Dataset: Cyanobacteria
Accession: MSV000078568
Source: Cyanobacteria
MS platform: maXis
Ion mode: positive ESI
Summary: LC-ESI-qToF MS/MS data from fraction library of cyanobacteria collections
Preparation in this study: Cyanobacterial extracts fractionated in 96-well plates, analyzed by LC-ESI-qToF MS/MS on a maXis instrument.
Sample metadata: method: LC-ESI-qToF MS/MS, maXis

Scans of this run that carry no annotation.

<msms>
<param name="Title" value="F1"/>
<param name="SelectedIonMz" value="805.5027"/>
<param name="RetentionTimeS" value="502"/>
<Mz>805.5070 540.2786 284.1014 803.3942 497.3100 286.0990 802.4003 542.2839 803.4828 527.2789 331.1801 226.9534 549.2624 300.1010 436.2493 498.3131 541.2871 583.3393 602.7996 394.3250 788.3770 528.2365</Mz>
<h>100 26 17 15 13 13 11 10 9 9 9 8 8 8 8 7 7 7 7 7 7 7</h>
</msms>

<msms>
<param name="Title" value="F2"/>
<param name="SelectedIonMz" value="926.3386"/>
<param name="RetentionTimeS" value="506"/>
<Mz>922.0075 923.0128 926.3412 924.0074 783.2731 677.9685 791.0060 789.9901 374.0471 922.5832 827.2630 806.1019 398.2740 485.1294 507.2065 923.5963 226.9544 432.9633 279.1235 451.9865 579.2750 836.8482</Mz>
<h>100 64 37 18 9 7 7 5 5 4 4 4 4 4 4 4 4 4 4 4 4 4</h>
</msms>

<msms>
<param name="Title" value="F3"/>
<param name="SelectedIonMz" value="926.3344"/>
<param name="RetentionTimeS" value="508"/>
<Mz>922.0081 923.0140 926.3453 924.0143 314.1807 677.9709 566.9724 226.9682 789.9972 433.9387 278.1700 791.0092 784.2880 466.3030 679.0178 924.4999 478.7109 735.4518 454.2658 530.2056 583.9022 368.2304</Mz>
<h>100 53 17 10 8 8 7 6 6 6 6 5 5 5 5 5 5 4 4 4 4 4</h>
</msms>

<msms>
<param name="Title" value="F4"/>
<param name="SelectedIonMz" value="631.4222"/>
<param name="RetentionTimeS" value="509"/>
<Mz>631.4213 391.2961 362.9208 629.4180 226.9557 392.2979 430.9177 243.1386 304.1998 179.1137 587.4185 331.2378 628.4628 179.0684 392.3738 122.0974 362.2699 347.1900 554.6472 576.3281 155.0641 121.1054</Mz>
<h>100 25 17 16 14 14 14 12 12 12 12 11 11 11 11 11 11 11 11 11 10 10</h>
</msms>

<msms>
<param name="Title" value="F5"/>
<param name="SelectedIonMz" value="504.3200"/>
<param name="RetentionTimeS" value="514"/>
<Mz>504.3204 294.1220 502.3766 501.3798 295.1280 482.2969 352.2298 457.2995 285.1397 288.9378 165.0923 148.1216 174.1355 487.3455 497.7523 159.1122 501.8068 437.1352 274.1182 368.6887 375.7464 467.2961</Mz>
<h>100 9 8 8 4 4 4 4 4 4 4 3 3 3 3 3 3 3 3 3 3 3</h>
</msms>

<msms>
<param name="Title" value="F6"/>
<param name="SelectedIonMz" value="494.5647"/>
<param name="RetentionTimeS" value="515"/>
<Mz>494.5638 220.9348 309.0370 469.2430 423.2896 242.2889 105.0676 270.3147 304.2031 284.1403 280.2618 439.2477 338.1925 477.3488 479.3991 207.1707 492.5398 363.8095 426.1404 475.3332 490.7877 145.0999</Mz>
<h>100 7 7 7 7 7 7 7 7 7 7 6 6 6 6 6 6 6 6 5 5 5</h>
</msms>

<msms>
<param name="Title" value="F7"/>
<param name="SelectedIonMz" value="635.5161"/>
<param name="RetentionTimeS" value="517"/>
<Mz>635.5168 510.4338 633.4139 284.2931 391.2912 266.2817 632.4224 226.9536 288.9243 285.2992 302.3024 316.2243 352.2242 617.5190 133.1024 113.0499 430.9124 264.2665 179.1189 362.9241 152.1111 582.6138</Mz>
<h>100 34 30 24 21 19 18 15 15 14 11 11 11 10 10 10 10 9 9 9 9 9</h>
</msms>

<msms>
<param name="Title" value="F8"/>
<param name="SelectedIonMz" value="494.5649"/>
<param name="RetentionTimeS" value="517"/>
<Mz>494.5643 288.9142 270.3136 148.0393 223.9110 109.1002 222.1217 226.9651 413.2153 352.2244 451.1616 474.7345 398.3136 227.1421 428.3413 447.3058 241.1347 294.3115 340.8404 450.1813 380.2824 476.3546</Mz>
<h>100 9 7 6 5 5 5 5 5 5 5 5 5 4 4 4 4 4 4 4 4 4</h>
</msms>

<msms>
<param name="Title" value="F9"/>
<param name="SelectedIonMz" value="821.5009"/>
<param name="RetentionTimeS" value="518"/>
<Mz>821.4977 284.0982 497.3110 818.4014 296.1700 819.4792 369.2316 817.5286 775.4618 819.3864 199.1623 558.2884 693.5803 818.9416 129.0758 356.9141 295.1718 424.9085 639.3591 162.1366 230.1365 278.1997</Mz>
<h>100 23 21 18 18 18 17 17 16 15 14 14 13 13 13 13 12 12 12 12 12 12</h>
</msms>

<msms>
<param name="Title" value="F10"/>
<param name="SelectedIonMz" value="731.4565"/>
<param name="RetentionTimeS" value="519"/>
<Mz>352.2284 731.4543 353.2341 728.5067 334.2158 437.2433 665.8718 728.4221 355.2239 226.9491 256.1961 241.1995 121.0264 364.2954 208.1802 133.0702 351.0573 568.8391 169.0981 335.2195 147.1228 158.9630</Mz>
<h>100 100 25 11 11 10 10 10 10 9 9 9 9 9 8 8 8 8 7 7 7 7</h>
</msms>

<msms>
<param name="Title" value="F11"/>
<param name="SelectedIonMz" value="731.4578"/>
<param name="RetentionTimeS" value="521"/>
<Mz>352.2307 731.4557 353.2326 226.9535 354.2208 729.4179 727.9435 728.3688 254.1442 276.1783 727.5107 207.1105 276.2444 567.3384 237.1242 334.2256 289.1882 665.3925 727.5699 728.4827 571.8591 158.9565</Mz>
<h>100 74 18 10 10 7 7 7 7 7 7 6 6 6 6 6 6 6 6 6 6 6</h>
</msms>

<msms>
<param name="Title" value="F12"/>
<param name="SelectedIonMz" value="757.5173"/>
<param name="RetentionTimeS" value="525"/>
<Mz>352.2298 757.5220 354.2307 755.4432 453.2497 353.2275 99.0938 185.1192 167.0083 662.1128 688.8031 148.0829 197.0865 299.1629 355.2279 374.2203 390.2661 730.3066 368.2342 557.2750 370.2229 755.5421</Mz>
<h>100 29 14 14 12 12 10 10 9 9 9 9 9 9 9 9 9 9 9 9 9 9</h>
</msms>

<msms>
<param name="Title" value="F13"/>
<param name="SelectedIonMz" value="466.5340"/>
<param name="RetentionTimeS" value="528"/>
<Mz>466.5326 242.2950 464.3497 351.3151 438.3053 447.4531 128.9537 121.1013 262.1256 459.7458 129.0645 143.1022 268.1242 339.0934 348.8387 248.1513 441.7539 463.8004 144.0752 200.9499 300.0757 223.1729</Mz>
<h>100 4 4 3 3 3 3 3 3 3 3 3 3 3 3 3 3 3 3 3 3 3</h>
</msms>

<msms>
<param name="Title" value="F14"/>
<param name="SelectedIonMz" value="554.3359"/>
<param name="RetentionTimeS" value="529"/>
<Mz>554.3359 294.1237 274.1446 295.1257 352.2247 537.4526 296.1220 497.2462 511.3070 326.2323 240.1651 280.8718 120.0455 162.0885 530.0020 97.0302 305.1514 538.4359 519.9755 121.0987 520.4113 552.4526</Mz>
<h>100 9 3 2 2 2 2 2 2 2 2 2 2 2 2 1 1 1 1 1 1 1</h>
</msms>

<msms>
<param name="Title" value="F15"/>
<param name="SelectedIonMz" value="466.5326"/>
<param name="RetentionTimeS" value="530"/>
<Mz>466.5346 380.2273 288.1906 429.3757 434.2561 279.2164 363.0732 380.1613 445.0732 459.2637 463.4790 464.2077 393.3241 442.1723 446.4095 464.7267 272.3055 464.3576 175.1428 371.8905 463.3076</Mz>
<h>100 9 8 8 8 8 8 8 8 8 7 7 7 7 7 6 6 6 6 6 6</h>
</msms>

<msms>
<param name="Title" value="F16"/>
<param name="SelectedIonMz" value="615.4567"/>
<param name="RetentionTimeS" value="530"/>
<Mz>615.4585 356.0922 613.4052 448.7971 584.8641 476.3967 156.0888 525.9106 228.1029 238.1521 247.1334 318.1406 466.3070 219.0326 410.2428 109.1105 224.0658 328.0935 178.0500 446.2287 472.3306 531.4618</Mz>
<h>100 14 11 10 9 8 8 8 8 7 7 7 7 7 7 7 7 7 7 7 7 7</h>
</msms>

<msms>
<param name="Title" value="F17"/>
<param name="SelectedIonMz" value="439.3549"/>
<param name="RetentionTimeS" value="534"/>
<Mz>439.3552 437.2423 377.7671 135.1159 406.2376 400.7564 155.1405 405.1072 162.0835 219.0268 352.2309 390.7549 209.1291 217.1612 173.1284 274.2304 369.1744 420.7873 217.1897 437.7787 172.9871 219.1770</Mz>
<h>100 13 12 10 9 9 8 8 8 8 8 8 8 8 8 8 8 8 7 7 7 7</h>
</msms>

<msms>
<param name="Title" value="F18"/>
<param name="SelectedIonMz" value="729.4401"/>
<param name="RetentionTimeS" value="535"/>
<Mz>350.2151 727.5040 729.4406 352.2270 726.4856 197.1316 351.2179 725.4859 472.7634 332.1983 332.2599 726.4170 176.1057 277.1385 298.2544 509.3468 578.8439 456.2065 169.0853 351.8709 375.1912 292.0860</Mz>
<h>100 33 24 24 22 17 16 13 12 11 11 10 9 9 9 9 9 9 9 9 9 8</h>
</msms>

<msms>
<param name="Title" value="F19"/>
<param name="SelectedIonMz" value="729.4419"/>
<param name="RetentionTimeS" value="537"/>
<Mz>350.2159 729.4414 727.5007 352.2299 351.2151 726.4955 725.4932 616.8912 726.4487 495.2468 568.3474 352.7077 696.9813 164.9197 477.3270 618.8008 287.1375 388.8608 398.2223 616.4612 704.4099 727.5698</Mz>
<h>100 69 40 38 37 37 26 12 12 10 10 9 9 9 9 9 9 9 9 9 9 9</h>
</msms>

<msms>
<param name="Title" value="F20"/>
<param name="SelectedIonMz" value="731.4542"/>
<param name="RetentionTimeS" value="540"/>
<Mz>352.2283 350.2147 731.4534 351.2209 729.4421 353.2287 132.0985 219.1358 477.2096 727.5137 464.3279 728.5275 729.4936 185.0488 537.3006 154.9570 254.1884 296.1273 352.1659 255.2020 91.0571 227.1451</Mz>
<h>100 50 29 18 13 12 9 9 8 8 8 8 7 7 7 7 7 6 6 6 6 6</h>
</msms>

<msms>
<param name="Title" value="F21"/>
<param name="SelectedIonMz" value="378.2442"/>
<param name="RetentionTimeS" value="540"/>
<Mz>378.2439 332.2028 304.2080 350.2137 333.2058 224.1512 301.2062 170.1039 154.0269 273.2622 290.1598 331.2128 121.1031 195.9286 107.9742 212.1651 56.9328 322.7368 150.0443 164.0455 206.0995 208.1200</Mz>
<h>100 16 10 10 10 7 6 6 5 5 4 4 4 4 4 4 4 4 3 3 3 3</h>
</msms>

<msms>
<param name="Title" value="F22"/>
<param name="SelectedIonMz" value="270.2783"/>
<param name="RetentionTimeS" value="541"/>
<Mz>270.2783 230.0942 240.0757 243.8497 119.0855 245.0322 254.8650 227.0251 156.9803</Mz>
<h>100 8 8 8 7 7 7 7 6</h>
</msms>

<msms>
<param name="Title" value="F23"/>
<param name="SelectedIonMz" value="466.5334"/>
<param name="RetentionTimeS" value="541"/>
<Mz>466.5335 242.2875 401.3103 425.7664 402.3117 119.0964 226.9561 391.2743 136.1228 400.6925 444.7375 399.2794 401.4538 390.1688 195.1270 270.3159 133.0977 290.2588 369.2316 403.0026 429.2727 242.1866</Mz>
<h>100 10 8 7 6 6 6 6 6 6 6 6 6 5 5 5 5 5 5 5 5 5</h>
</msms>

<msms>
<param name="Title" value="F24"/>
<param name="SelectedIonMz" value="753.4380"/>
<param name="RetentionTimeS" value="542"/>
<Mz>753.4379 374.2101 250.1349 468.2643 469.2767 402.2175 352.2256 404.2137 526.2935 253.1329 175.0759 375.2149 749.5127 308.1627 403.2218 711.9554 739.5373 566.9433 251.1307 353.2344 176.0817 203.1452</Mz>
<h>100 52 33 28 25 23 21 18 17 16 15 14 14 13 12 12 11 10 9 9 8 8</h>
</msms>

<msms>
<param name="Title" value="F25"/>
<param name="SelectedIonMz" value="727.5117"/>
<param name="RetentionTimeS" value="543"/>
<Mz>352.2303 353.2327</Mz>
<h>100 15</h>
</msms>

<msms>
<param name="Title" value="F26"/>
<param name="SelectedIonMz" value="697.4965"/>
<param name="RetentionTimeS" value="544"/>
<Mz>352.2301 697.4964 353.2332 354.2298 355.2347</Mz>
<h>100 44 27 7 4</h>
</msms>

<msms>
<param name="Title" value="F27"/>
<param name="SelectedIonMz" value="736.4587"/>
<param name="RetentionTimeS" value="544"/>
<Mz>352.2299 353.2330 733.4542 734.4587 354.2295 732.4623 355.2308 736.4632 227.1467</Mz>
<h>100 59 51 26 24 17 6 5 3</h>
</msms>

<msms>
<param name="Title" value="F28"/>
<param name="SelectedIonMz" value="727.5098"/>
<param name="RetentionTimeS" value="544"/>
<Mz>352.2306 353.2338 727.5142</Mz>
<h>100 13 6</h>
</msms>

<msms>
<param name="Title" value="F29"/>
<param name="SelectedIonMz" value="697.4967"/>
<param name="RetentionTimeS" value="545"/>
<Mz>352.2294 697.4976 353.2325 354.2304</Mz>
<h>100 96 22 10</h>
</msms>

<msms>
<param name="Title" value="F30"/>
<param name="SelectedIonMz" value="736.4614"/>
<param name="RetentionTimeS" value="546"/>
<Mz>352.2288 353.2338 733.4513 734.4580 354.2295 732.4566 355.2297 370.2331 394.2376 219.1398 736.4709 430.9375 261.1342 528.8728 313.2711 356.2301 135.0544 437.2585 715.5649 251.9850 294.9299 107.0724</Mz>
<h>100 58 37 31 29 25 10 9 6 5 5 4 4 4 4 4 4 4 4 3 3 3</h>
</msms>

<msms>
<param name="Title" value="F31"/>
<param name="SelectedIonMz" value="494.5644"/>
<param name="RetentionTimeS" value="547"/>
<Mz>494.5649 288.9132 220.9427 226.9494 350.7407 264.1048 454.8302 158.0646 205.1902 492.8668 259.1664 327.2003 302.2208 292.9609 433.0875 475.2942 475.3940 492.4206 416.2351 443.3788 479.2859 492.5433</Mz>
<h>100 5 4 3 3 3 3 3 3 3 3 3 2 2 2 2 2 2 2 2 2 2</h>
</msms>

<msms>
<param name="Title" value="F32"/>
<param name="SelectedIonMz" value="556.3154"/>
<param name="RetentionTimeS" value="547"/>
<Mz>556.3153 553.3966 554.3232 230.1062 352.2261 243.2193 193.0862 479.4384 363.9310 121.1119 371.2308 170.0987 384.7663 417.9830 486.8494 250.1432 444.2341 262.1226 274.2172 521.7974 362.1714 189.0858</Mz>
<h>100 12 12 11 10 8 7 7 7 6 6 6 6 6 6 6 6 6 6 6 6 5</h>
</msms>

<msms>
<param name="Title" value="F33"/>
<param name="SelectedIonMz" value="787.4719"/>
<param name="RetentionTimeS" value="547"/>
<Mz>787.4706 284.1045 424.1971 313.2785 158.9644 785.4777 119.0856 229.1443 785.4201 722.7953 333.2366 512.8927 425.2452 450.8447 511.2893 150.0951 171.1387 277.2247 526.8607 647.4959 767.6039 381.0896</Mz>
<h>100 18 13 11 11 10 9 8 8 8 7 7 7 7 7 7 6 6 6 6 6 6</h>
</msms>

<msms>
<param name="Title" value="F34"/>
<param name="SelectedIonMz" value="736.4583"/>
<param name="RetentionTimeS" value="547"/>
<Mz>352.2299 353.2332 733.4570 734.4596 354.2296 732.4602 355.2315 736.4654 334.2223</Mz>
<h>100 54 42 32 29 23 7 4 3</h>
</msms>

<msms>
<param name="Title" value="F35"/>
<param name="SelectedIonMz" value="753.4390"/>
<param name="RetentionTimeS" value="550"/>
<Mz>753.4396 374.2115 352.2274 468.2617 402.2161 250.1335 175.0713 375.2132 526.2928 470.2587 404.2119 469.2639 252.1290 403.2196 405.2132 251.1372 353.2315 527.2917 528.2991 376.2134 226.9484 176.0772</Mz>
<h>100 53 24 22 22 21 16 11 11 10 10 8 8 6 5 5 5 3 3 2 2 2</h>
</msms>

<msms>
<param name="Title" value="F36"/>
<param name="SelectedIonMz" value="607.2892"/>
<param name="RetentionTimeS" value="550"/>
<Mz>607.2897 535.2680 533.2520 534.2543 460.2163 519.2396 271.1244 448.2175 461.2378 536.2661 505.2234 605.4234 432.2198 191.1247 517.2559 142.9403 476.2316 204.0939 493.2696 134.1031 189.1268 197.1898</Mz>
<h>100 38 30 20 9 6 6 6 6 6 6 5 5 5 5 5 5 5 4 4 4 4</h>
</msms>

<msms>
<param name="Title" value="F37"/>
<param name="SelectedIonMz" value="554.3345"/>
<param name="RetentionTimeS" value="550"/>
<Mz>554.3355 254.0900 176.1188 367.1082 454.3080 514.2004 257.0813 380.2661 225.1635 255.1383 146.1082 283.0977 366.6964 533.2390 193.1608 552.3641 148.1167 378.2196 326.1784 344.1885 181.0767 341.2225</Mz>
<h>100 24 14 11 11 10 9 9 9 9 8 8 8 8 8 8 8 8 8 8 8 8</h>
</msms>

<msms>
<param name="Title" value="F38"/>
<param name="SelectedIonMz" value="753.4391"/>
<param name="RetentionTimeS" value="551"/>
<Mz>753.4396 374.2114 402.2143 468.2638 175.0722 250.1331 352.2306 526.2972 404.2126 470.2610 469.2632 375.2151 252.1315 251.1342 353.2311 403.2216 376.2052 405.2205 402.2782 750.5319 241.1202 527.2992</Mz>
<h>100 57 22 20 20 20 18 11 11 11 9 9 8 6 6 6 5 4 4 4 4 4</h>
</msms>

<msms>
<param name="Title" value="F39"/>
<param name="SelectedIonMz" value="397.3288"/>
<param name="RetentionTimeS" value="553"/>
<Mz>397.3260 395.2884 273.1371 381.7874 209.0110 158.9615 121.1030 206.1491 379.2592 289.2254 352.2106 376.9703 395.7198 176.1082 336.6970 395.3484 242.1958 380.2001 272.2463 373.7736 169.1913 208.1601</Mz>
<h>100 9 8 8 8 8 7 7 7 7 7 7 7 7 7 7 6 6 6 6 6 6</h>
</msms>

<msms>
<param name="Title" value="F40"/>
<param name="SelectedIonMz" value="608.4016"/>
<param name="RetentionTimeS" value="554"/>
<Mz>608.4020 221.0855 270.3188 313.1522 571.3854 448.7887 571.7640 249.1525 220.1239 142.9427 259.0989 525.3266 251.1483 257.1516 396.2348 541.1180 278.1200 223.1254 290.2316 567.2701 333.2365 606.8888</Mz>
<h>100 9 5 5 5 4 4 4 4 4 4 4 4 4 4 4 4 4 4 4 4 4</h>
</msms>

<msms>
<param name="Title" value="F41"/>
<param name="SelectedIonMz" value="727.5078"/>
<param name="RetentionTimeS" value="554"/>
<Mz>352.2308 727.5105 353.2335 350.2121</Mz>
<h>100 15 11 5</h>
</msms>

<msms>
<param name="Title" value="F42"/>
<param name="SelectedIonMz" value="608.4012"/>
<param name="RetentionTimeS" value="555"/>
<Mz>608.4016 605.4245 226.9537 221.0854 282.1107 533.2585 218.1969 606.4607 206.0578 410.2429 587.3940 164.1031 105.0696 362.9330 606.3701 313.1631 358.6723 568.0342 569.2704 164.9244 193.0972 329.2772</Mz>
<h>100 4 4 3 3 3 3 2 2 2 2 2 2 2 2 2 2 2 2 2 2 2</h>
</msms>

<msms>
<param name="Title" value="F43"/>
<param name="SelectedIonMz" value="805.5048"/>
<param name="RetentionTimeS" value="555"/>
<Mz>805.5056 497.3059 331.1869 803.4497 284.1021 396.2546 499.3241 248.1608 498.3020 803.4946 494.5870 549.2601 343.0117 460.3265 239.2376 185.1300 430.9279 472.9006 744.6398 801.9197 355.0965 371.2384</Mz>
<h>100 28 16 11 10 9 9 9 9 9 9 9 8 8 8 7 7 7 7 7 7 7</h>
</msms>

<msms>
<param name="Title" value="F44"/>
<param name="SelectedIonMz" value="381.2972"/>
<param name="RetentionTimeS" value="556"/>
<Mz>381.2968 352.2294 352.7563 379.2417 264.1274 313.2323 329.2158 374.2241 116.0599 308.1664 227.1969 305.1619 370.7592 329.7216 378.2545 195.1104 369.1704 239.1976 252.8703 379.1708 321.2903 332.2069</Mz>
<h>100 16 14 13 13 12 11 11 10 9 9 9 9 9 9 9 9 8 8 8 8 8</h>
</msms>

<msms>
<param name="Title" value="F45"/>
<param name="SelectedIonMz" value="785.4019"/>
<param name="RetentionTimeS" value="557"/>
<Mz>284.1029 603.4597 286.0987 785.4044 524.2887 313.2728 604.4643 273.1848 525.2928 526.2883 285.1037 527.2808 287.1010 605.4703 585.4470 314.2828 367.2798 255.1745 783.5397 348.1323 163.1519 274.1890</Mz>
<h>100 41 39 37 34 29 28 24 19 19 15 13 13 12 12 10 10 9 9 8 8 8</h>
</msms>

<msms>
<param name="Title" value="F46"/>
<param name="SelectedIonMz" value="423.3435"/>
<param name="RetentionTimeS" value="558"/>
<Mz>423.3431 421.2341 402.7268 333.7452 159.1146 352.2289 287.1136 207.1104 282.8900 407.3626 271.0358 333.2073 187.1502 220.9454 131.0801 336.2009 221.0520 275.2826 223.1728 414.3244 417.3034 121.0980</Mz>
<h>100 8 7 6 5 5 5 4 4 4 4 4 4 4 4 4 4 4 4 4 4 4</h>
</msms>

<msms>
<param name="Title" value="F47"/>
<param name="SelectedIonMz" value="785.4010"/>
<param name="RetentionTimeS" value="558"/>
<Mz>284.1020 603.4609 785.4023 524.2849 286.0983 604.4609 423.3416 605.4688 585.4479 352.2225 526.2893 273.1854 313.2709 525.3018 783.5002 285.1058 586.4504 765.4903 697.7955 781.8851 359.3245 493.3746</Mz>
<h>100 61 47 27 26 24 23 21 19 16 16 15 15 14 12 10 10 9 9 9 9 9</h>
</msms>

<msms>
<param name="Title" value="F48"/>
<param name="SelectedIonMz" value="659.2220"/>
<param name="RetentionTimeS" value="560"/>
<Mz>659.2222 588.1946 324.7025 579.2928 499.1551 633.1925 655.4885 239.1482 581.3121 631.1819 184.8916 205.1187 555.1669 632.2047 656.3916 142.9379 167.0673 433.2031 391.3134 229.1290 231.1702 224.1611</Mz>
<h>100 15 14 13 12 12 12 10 10 10 10 10 10 10 10 9 9 9 9 9 9 8</h>
</msms>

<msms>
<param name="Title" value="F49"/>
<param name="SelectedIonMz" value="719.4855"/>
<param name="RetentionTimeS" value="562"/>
<Mz>719.4904 717.5153 131.0984 368.2457 624.4797 458.3003 335.2378 46.0371 641.8761 155.0859 602.4951 374.1586 226.9501 582.3267 647.4247 242.9244 282.2846 313.1434 427.2668 163.1469 255.1829 483.3029</Mz>
<h>100 41 36 34 32 31 29 27 26 26 26 25 25 25 25 24 24 24 24 23 23 23</h>
</msms>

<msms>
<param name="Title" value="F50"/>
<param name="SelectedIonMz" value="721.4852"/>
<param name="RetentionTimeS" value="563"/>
<Mz>721.4866 719.4965 466.5351 718.4556 313.1546 238.9115 348.2439 718.3661 384.1863 609.0170 320.1284 317.2043 352.2371 109.0628 332.2890 264.8622 292.1201 418.9565 445.2541 543.4264 171.1126 366.2546</Mz>
<h>100 7 5 4 4 4 4 4 4 4 4 3 3 3 3 3 3 3 3 3 3 3</h>
</msms>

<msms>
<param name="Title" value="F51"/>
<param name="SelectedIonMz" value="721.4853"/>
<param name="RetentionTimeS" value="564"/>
<Mz>721.4850 719.4844 313.1527 226.9472 158.9616 718.4833 384.1870 718.4126 314.2723 362.2129 583.7576 362.9292 625.3036 171.1412 457.1846 119.0899 150.0536 719.9133 508.5923 207.1191 353.2334 686.3917</Mz>
<h>100 5 3 2 2 2 2 2 2 2 2 2 2 2 2 1 1 1 1 1 1 1</h>
</msms>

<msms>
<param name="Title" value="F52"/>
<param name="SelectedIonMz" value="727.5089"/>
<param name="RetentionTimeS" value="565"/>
<Mz>352.2296 727.5101 353.2322 723.4908 725.4955 334.2217</Mz>
<h>100 62 19 8 7 3</h>
</msms>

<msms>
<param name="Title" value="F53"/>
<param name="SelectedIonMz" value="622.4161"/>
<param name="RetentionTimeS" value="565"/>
<Mz>622.4174 619.4421 524.6061 221.0876 602.5260 620.3781 576.3038 54.9839 512.2166 220.9396 265.1311 141.0595 263.1266 450.1812 452.2359 619.3589 210.1867 226.9531 494.5781 561.3701 382.2015 603.5280</Mz>
<h>100 12 11 11 10 10 9 9 9 8 8 8 8 8 8 8 8 8 8 7 7 7</h>
</msms>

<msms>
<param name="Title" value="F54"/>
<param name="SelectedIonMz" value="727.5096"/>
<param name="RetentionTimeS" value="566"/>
<Mz>352.2291 727.5063 353.2323</Mz>
<h>100 46 21</h>
</msms>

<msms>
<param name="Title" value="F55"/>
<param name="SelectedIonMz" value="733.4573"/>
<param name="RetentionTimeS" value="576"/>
<Mz>352.2294 731.4601 353.2349 733.4591 354.2325 730.5183 729.5124 334.2144 118.0971 226.9516 417.2139 136.1157 516.8307 703.5169 219.1356 480.4889 276.1517 314.1733 533.3031</Mz>
<h>100 50 27 27 11 8 7 4 4 3 3 3 3 3 3 3 3 3 3</h>
</msms>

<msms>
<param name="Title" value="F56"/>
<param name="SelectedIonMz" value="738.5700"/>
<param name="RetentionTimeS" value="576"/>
<Mz>738.5712 735.4608 352.2299 354.2206 381.2975 734.4600 353.2383 304.0051 159.1272 226.9553 265.9674 135.0520 176.1002 521.3605 158.9640 311.0941 706.7832 712.4616 603.2050 685.4843 724.5508 267.2127</Mz>
<h>100 19 15 13 12 11 10 9 9 8 8 8 8 8 8 8 8 8 8 8 8 7</h>
</msms>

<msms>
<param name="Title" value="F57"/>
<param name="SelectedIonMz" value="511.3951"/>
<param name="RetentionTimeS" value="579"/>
<Mz>511.3940 508.5818 509.5802 142.9388 199.0108 353.2314 304.1407 496.2840 242.9214 288.9380 308.8878 352.2300 476.2885 289.1545 367.3411 284.1739 509.8862 309.2786 129.0487 285.3024 502.3503 388.9355</Mz>
<h>100 46 27 13 9 9 8 7 7 7 7 7 7 6 6 6 6 6 6 6 6 6</h>
</msms>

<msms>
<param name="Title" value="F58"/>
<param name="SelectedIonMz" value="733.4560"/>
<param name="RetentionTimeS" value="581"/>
<Mz>352.2272 353.2329 731.4581 733.4530 430.9212 729.4811 354.2385 664.9171 729.5206 350.2189 478.2929 236.1732 245.1619 366.2584 464.2079 731.8989 219.1534 293.1960 242.9275 411.3442 162.1265 314.1489</Mz>
<h>100 29 23 22 13 10 9 9 9 8 7 7 7 6 6 6 6 6 6 6 6 6</h>
</msms>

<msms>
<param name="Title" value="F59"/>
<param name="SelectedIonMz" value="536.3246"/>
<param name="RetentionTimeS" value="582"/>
<Mz>536.3250 533.3368 375.2307 533.8756 394.8771 465.8260 450.3629 307.1436 529.3488 265.9712 336.2542 275.1276 477.7359 479.1551 485.2915 227.1871 284.6941 353.2390 533.1840 268.9691 284.3349 424.4410</Mz>
<h>100 7 6 6 6 6 5 5 5 5 5 5 5 5 5 5 5 5 4 4 4 4</h>
</msms>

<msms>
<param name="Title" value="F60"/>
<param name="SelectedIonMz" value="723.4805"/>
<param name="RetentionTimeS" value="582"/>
<Mz>723.4736 721.4897 226.9509 518.3069 681.4960 720.5062 682.4969 358.2616 411.3402 665.3945 396.2349 422.2379 457.3124 466.5542 425.0974 525.3815 187.1449 477.4271 719.4547 140.0331 267.1410 397.2537</Mz>
<h>100 57 48 35 35 33 31 29 29 28 27 27 27 26 25 25 25 25 25 24 24 24</h>
</msms>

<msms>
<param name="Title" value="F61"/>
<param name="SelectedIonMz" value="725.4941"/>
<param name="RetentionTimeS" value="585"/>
<Mz>725.4944 723.4819 681.5026 521.3177 682.5057 226.9470 721.4730 479.2987 683.5223 722.4866 657.3044 241.1947 709.5295 208.1687 692.8832 352.2381 161.0335 137.0695 513.1403 142.0754 182.1066 682.2679</Mz>
<h>100 12 10 5 4 4 4 4 4 4 4 3 3 3 3 3 3 3 3 3 3 3</h>
</msms>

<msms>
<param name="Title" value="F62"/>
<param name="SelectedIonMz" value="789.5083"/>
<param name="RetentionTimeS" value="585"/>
<Mz>789.5108 497.3079 534.2766 533.2709 284.0878 787.5188 489.2420 109.0262 771.5075 129.0554 430.9071 140.1108 376.1902 463.7275 498.3121 786.5000 787.3952 281.0319 499.3108 626.4238 629.5112 578.8245</Mz>
<h>100 29 8 8 7 7 6 6 6 6 5 5 5 5 5 5 5 5 4 4 4 4</h>
</msms>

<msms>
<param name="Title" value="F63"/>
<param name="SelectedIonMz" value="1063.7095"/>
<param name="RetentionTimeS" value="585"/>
<Mz>1063.7056 789.5205 226.9487 352.2272 1061.7668 261.1598 445.2622 789.5104 597.3048 273.1075 466.5348 787.9969 182.1147 960.6458 292.0723 414.2637 559.5558 696.4398 702.5461 792.6186 955.9755 225.1516</Mz>
<h>100 12 11 9 8 7 7 7 7 6 6 6 6 6 6 6 6 6 6 6 6 6</h>
</msms>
